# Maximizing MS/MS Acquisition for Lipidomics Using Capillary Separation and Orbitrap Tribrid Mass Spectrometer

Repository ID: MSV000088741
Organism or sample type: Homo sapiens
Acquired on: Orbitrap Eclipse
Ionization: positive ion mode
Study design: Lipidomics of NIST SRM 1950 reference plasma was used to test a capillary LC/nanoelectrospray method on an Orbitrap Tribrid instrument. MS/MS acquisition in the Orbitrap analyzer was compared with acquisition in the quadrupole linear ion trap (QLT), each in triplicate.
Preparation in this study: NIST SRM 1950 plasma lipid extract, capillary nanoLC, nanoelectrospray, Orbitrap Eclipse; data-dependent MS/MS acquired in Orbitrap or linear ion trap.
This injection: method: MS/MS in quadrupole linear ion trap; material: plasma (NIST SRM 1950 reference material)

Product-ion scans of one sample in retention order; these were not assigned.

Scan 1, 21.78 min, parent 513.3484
<peaks>
95.0990/2%
109.0910/2%
127.1151/2%
345.0430/4%
369.3990/9%
401.1641/40%
439.2670/2%
457.2350/100%
495.2731/3%
495.8080/2%
</peaks>

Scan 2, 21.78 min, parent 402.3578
<peaks>
99.0710/97%
221.0690/50%
222.0421/55%
225.0551/96%
226.0600/100%
240.0170/78%
291.1440/83%
296.0990/88%
347.0610/96%
347.3871/78%
</peaks>

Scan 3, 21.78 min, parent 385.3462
<peaks>
72.9881/16%
91.0080/14%
98.9910/15%
149.0170/21%
166.9850/15%
221.0900/37%
225.0681/100%
226.9590/15%
239.1111/43%
299.0230/26%
</peaks>

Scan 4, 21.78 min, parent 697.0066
<peaks>
119.0491/28%
428.6900/71%
470.8651/41%
487.0840/29%
512.9041/84%
527.7560/50%
528.0880/26%
554.8760/100%
586.9290/42%
590.9180/39%
</peaks>

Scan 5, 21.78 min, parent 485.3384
<peaks>
62.0260/15%
203.0810/64%
205.0410/15%
319.2490/8%
346.3500/100%
346.8660/7%
375.2510/70%
427.0861/8%
431.2220/49%
469.3121/22%
</peaks>

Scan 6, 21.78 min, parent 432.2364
<peaks>
57.0320/32%
71.0331/31%
83.0800/21%
85.0630/23%
111.1401/20%
119.1121/27%
151.0910/25%
167.0290/100%
167.9910/49%
168.9890/22%
</peaks>

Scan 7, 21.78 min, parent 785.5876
<peaks>
86.1140/7%
163.1610/3%
184.0760/100%
185.1110/17%
267.2850/3%
338.3860/3%
339.2380/3%
429.6690/5%
430.3510/6%
661.5300/4%
</peaks>

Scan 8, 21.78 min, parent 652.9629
<peaks>
428.9441/45%
470.9710/24%
485.2081/23%
485.9331/23%
512.8030/28%
527.7770/55%
555.0030/100%
581.1420/26%
587.0570/47%
638.2530/28%
</peaks>

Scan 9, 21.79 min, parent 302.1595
<peaks>
54.9181/11%
56.9700/4%
80.9901/4%
99.0120/100%
101.9530/12%
123.1390/7%
141.0860/5%
203.1100/6%
213.1541/13%
284.1151/4%
</peaks>

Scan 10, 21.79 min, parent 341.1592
<peaks>
54.9151/14%
56.9081/22%
70.9700/11%
72.9990/65%
85.0990/9%
91.0240/68%
95.1320/8%
99.0281/100%
323.2301/7%
325.0250/26%
</peaks>

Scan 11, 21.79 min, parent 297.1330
<peaks>
54.9070/26%
57.0001/36%
68.9840/18%
73.0410/26%
90.9901/27%
224.9770/22%
226.0620/15%
227.0110/100%
228.9370/15%
281.0190/14%
</peaks>

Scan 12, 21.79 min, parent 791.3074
<peaks>
87.1190/4%
94.9441/3%
109.0521/4%
184.0341/32%
212.0460/4%
267.2010/37%
268.2770/100%
310.3600/6%
311.2840/23%
668.9510/3%
</peaks>

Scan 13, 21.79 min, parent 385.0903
<peaks>
91.0721/15%
149.0380/21%
166.9630/14%
221.0461/40%
225.0820/100%
227.0070/16%
239.0650/45%
295.1130/14%
299.0781/25%
356.7990/45%
</peaks>

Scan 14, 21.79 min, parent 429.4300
<peaks>
73.0090/14%
86.0440/15%
151.8560/12%
163.8720/96%
165.8630/100%
289.3370/18%
317.3860/13%
373.4380/11%
401.4630/19%
411.4731/10%
</peaks>

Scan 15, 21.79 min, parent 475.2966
<peaks>
57.0660/3%
95.0240/4%
121.0131/2%
165.1020/2%
177.0880/5%
251.0571/13%
307.1121/36%
363.1350/100%
419.3390/45%
440.4441/7%
</peaks>

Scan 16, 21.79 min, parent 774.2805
<peaks>
184.0660/18%
267.2640/52%
268.2640/100%
311.2701/13%
425.8540/6%
467.9440/7%
509.8760/15%
513.7891/8%
541.9030/10%
714.9550/9%
</peaks>

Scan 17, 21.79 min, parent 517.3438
<peaks>
225.0240/10%
238.9750/10%
404.2260/8%
404.8581/8%
405.3181/13%
419.2370/100%
461.4221/34%
475.3181/54%
475.7361/15%
499.3840/9%
</peaks>

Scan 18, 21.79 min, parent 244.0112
<peaks>
54.9740/53%
83.0621/60%
98.9780/81%
120.9841/40%
133.0301/44%
145.0440/54%
160.9861/100%
162.9991/86%
171.1101/48%
217.0350/70%
</peaks>

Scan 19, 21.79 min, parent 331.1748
<peaks>
56.9781/12%
98.9710/19%
149.0470/17%
163.1030/19%
164.9830/100%
175.0421/10%
177.0350/21%
191.1051/29%
205.1350/19%
275.0840/10%
</peaks>

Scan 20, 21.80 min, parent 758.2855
<peaks>
83.0181/4%
184.0491/100%
225.0601/4%
239.0830/4%
299.0161/15%
354.9590/6%
358.9690/7%
414.9130/6%
476.0320/38%
520.0521/24%
</peaks>

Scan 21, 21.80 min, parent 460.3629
<peaks>
57.0131/20%
148.9650/42%
159.0310/80%
160.0160/22%
167.0211/30%
225.0320/31%
226.9951/27%
239.0951/23%
241.0870/37%
384.3541/100%
</peaks>

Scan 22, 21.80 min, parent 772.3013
<peaks>
97.0980/7%
149.0920/6%
184.0201/100%
185.0831/15%
220.9960/14%
225.0030/9%
239.0550/16%
295.0981/9%
490.0821/12%
491.1220/11%
</peaks>

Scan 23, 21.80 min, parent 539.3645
<peaks>
104.0881/6%
148.9151/8%
298.9090/5%
299.9521/9%
300.9611/12%
301.9230/8%
418.1420/7%
427.2600/50%
483.3420/100%
506.0041/6%
</peaks>

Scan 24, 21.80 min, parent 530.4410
<peaks>
80.9800/6%
104.0881/12%
119.0751/7%
128.0600/5%
183.9850/12%
363.2060/26%
369.3220/35%
370.2960/100%
419.1620/13%
513.3710/7%
</peaks>

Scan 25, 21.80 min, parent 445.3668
<peaks>
69.0161/33%
71.0760/33%
83.1031/35%
97.0400/32%
139.0871/100%
165.0251/40%
203.1150/92%
204.0831/46%
307.2630/43%
358.9531/36%
</peaks>

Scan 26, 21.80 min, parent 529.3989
<peaks>
86.0980/6%
102.0800/2%
104.0920/76%
184.0990/100%
258.0640/2%
346.3200/3%
417.2940/4%
469.3040/4%
473.3451/3%
511.4960/23%
</peaks>

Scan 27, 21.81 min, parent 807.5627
<peaks>
87.0430/2%
124.9250/4%
184.0600/100%
185.0600/33%
185.9740/21%
187.0710/2%
469.3590/5%
470.2720/4%
470.6551/2%
807.5630/6%
</peaks>

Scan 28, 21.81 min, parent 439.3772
<peaks>
56.9711/75%
70.9791/46%
81.0090/37%
85.0791/49%
95.0230/82%
109.0510/64%
183.2350/71%
327.0510/77%
379.2580/42%
383.1210/100%
</peaks>

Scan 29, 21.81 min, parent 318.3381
<peaks>
83.0980/41%
95.0600/37%
113.0930/45%
121.0700/36%
135.0690/33%
149.0620/37%
165.0800/100%
166.1180/69%
254.1810/67%
272.2010/51%
</peaks>

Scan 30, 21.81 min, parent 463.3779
<peaks>
73.0590/18%
148.8920/20%
177.0441/40%
359.1400/33%
360.0740/98%
407.3450/36%
430.0970/50%
445.3670/28%
445.9310/27%
463.3830/100%
</peaks>
